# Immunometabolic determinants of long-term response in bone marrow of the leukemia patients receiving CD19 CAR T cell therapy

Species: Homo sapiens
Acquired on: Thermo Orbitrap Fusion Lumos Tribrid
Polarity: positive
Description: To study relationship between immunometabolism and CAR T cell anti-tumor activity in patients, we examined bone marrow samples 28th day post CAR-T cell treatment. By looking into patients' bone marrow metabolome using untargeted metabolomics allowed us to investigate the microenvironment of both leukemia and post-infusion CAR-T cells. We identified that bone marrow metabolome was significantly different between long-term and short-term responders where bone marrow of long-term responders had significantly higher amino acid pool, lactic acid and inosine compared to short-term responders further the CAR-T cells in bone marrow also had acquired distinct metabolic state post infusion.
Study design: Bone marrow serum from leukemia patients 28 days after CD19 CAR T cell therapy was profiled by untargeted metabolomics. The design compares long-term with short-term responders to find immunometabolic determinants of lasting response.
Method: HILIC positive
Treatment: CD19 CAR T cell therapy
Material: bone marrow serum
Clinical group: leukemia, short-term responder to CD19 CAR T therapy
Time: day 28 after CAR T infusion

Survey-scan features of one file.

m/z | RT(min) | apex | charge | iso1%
338.342 | 0.04 | 1.2e6 | 1 | 27
555.889 | 0.04 | 1.1e6 | 1 | 17
253.105 | 0.04 | 9.6e5 | 1 | 17
271.014 | 0.04 | 8.8e5 | - | -
535.884 | 0.04 | 8.5e5 | - | -
311.186 | 0.04 | 8.2e5 | - | -
276.196 | 0.04 | 8.0e5 | - | -
255.084 | 0.04 | 6.5e5 | - | -
149.023 | 0.04 | 6.3e5 | - | -
163.133 | 0.04 | 5.7e5 | - | -
283.079 | 0.04 | 5.4e5 | - | -
100.076 | 0.04 | 5.0e5 | - | -
391.284 | 0.04 | 4.6e5 | - | -
327.008 | 0.04 | 3.8e5 | - | -
328.266 | 0.04 | 3.8e5 | - | -
346.009 | 0.04 | 3.5e5 | - | -
329.005 | 0.04 | 3.5e5 | - | -
135.044 | 0.04 | 3.5e5 | - | -
98.984 | 0.04 | 3.3e5 | - | -
228.232 | 0.04 | 3.1e5 | - | -
554.904 | 0.04 | 2.7e5 | - | -
111.080 | 0.04 | 2.5e5 | - | -
128.071 | 0.04 | 2.5e5 | - | -
282.279 | 0.04 | 2.4e5 | - | -
158.154 | 0.04 | 2.1e5 | - | -
256.264 | 0.04 | 2.1e5 | - | -
101.060 | 0.04 | 2.0e5 | - | -
169.086 | 0.04 | 1.9e5 | - | -
539.882 | 0.04 | 1.9e5 | - | -
142.086 | 0.04 | 1.8e5 | - | -
161.096 | 0.04 | 1.8e5 | - | -
163.075 | 0.04 | 1.8e5 | - | -
299.074 | 0.04 | 1.7e5 | - | -
371.101 | 0.04 | 1.7e5 | - | -
266.139 | 0.05 | 1.6e6 | - | -
194.118 | 0.05 | 1.2e6 | - | -
222.113 | 0.05 | 5.5e5 | - | -
148.097 | 0.05 | 5.4e5 | - | -
109.101 | 0.05 | 5.3e5 | - | -
208.170 | 0.05 | 4.5e5 | - | -
172.133 | 0.05 | 4.4e5 | - | -
198.185 | 0.05 | 4.1e5 | - | -
191.143 | 0.05 | 3.3e5 | - | -
267.084 | 0.05 | 3.3e5 | - | -
173.132 | 0.05 | 3.2e5 | - | -
294.206 | 0.05 | 3.1e5 | - | -
170.118 | 0.05 | 3.1e5 | - | -
301.089 | 0.05 | 2.8e5 | - | -
149.060 | 0.05 | 2.8e5 | - | -
295.190 | 0.05 | 2.5e5 | - | -
229.199 | 0.05 | 2.5e5 | - | -
346.277 | 0.05 | 2.4e5 | - | -
330.264 | 0.05 | 2.4e5 | - | -
153.091 | 0.05 | 2.3e5 | - | -
130.086 | 0.05 | 2.3e5 | - | -
178.287 | 0.05 | 2.1e5 | - | -
209.117 | 0.05 | 2.0e5 | - | -
270.243 | 0.05 | 2.0e5 | - | -
115.075 | 0.05 | 1.8e5 | - | -
221.117 | 0.05 | 1.8e5 | - | -
227.201 | 0.05 | 1.8e5 | - | -
291.126 | 0.05 | 1.7e5 | - | -
74.096 | 0.06 | 1.7e6 | - | -
244.191 | 0.06 | 1.2e6 | 1 | 16
209.154 | 0.06 | 8.3e5 | - | -
199.001 | 0.06 | 3.9e5 | - | -
258.206 | 0.06 | 3.7e5 | - | -
232.998 | 0.06 | 3.3e5 | - | -
214.988 | 0.06 | 3.0e5 | - | -
163.148 | 0.06 | 2.5e5 | - | -
198.149 | 0.06 | 2.0e5 | - | -
165.983 | 0.06 | 1.8e5 | - | -
387.141 | 0.06 | 1.8e5 | - | -
112.076 | 0.07 | 5.0e5 | - | -
92.037 | 0.07 | 2.6e5 | - | -
106.086 | 0.07 | 2.4e5 | - | -
107.085 | 0.07 | 2.3e5 | - | -
250.178 | 0.07 | 1.9e5 | - | -
142.123 | 0.07 | 1.9e5 | - | -
230.175 | 0.08 | 1.7e5 | - | -
83.060 | 0.09 | 1.7e6 | - | -
124.087 | 0.12 | 1.4e6 | - | -
102.128 | 0.12 | 7.1e5 | - | -
264.138 | 0.12 | 1.8e5 | - | -
97.040 | 0.15 | 7.6e5 | - | -
126.136 | 0.15 | 6.2e5 | - | -
124.087 | 0.17 | 1.5e6 | - | -
200.997 | 0.17 | 1.7e5 | - | -
147.055 | 0.18 | 4.9e5 | - | -
264.181 | 0.18 | 1.7e5 | - | -
80.131 | 0.19 | 5.0e5 | - | -
102.128 | 0.22 | 7.2e5 | - | -
81.045 | 0.22 | 4.9e5 | - | -
74.096 | 0.22 | 1.6e6 | 1 | 6
124.087 | 0.22 | 1.6e6 | - | -
114.091 | 0.22 | 1.0e6 | - | -
156.113 | 0.22 | 4.1e5 | - | -
396.199 | 0.23 | 1.7e5 | - | -
74.096 | 0.25 | 1.6e6 | - | -
118.086 | 0.25 | 2.6e5 | - | -
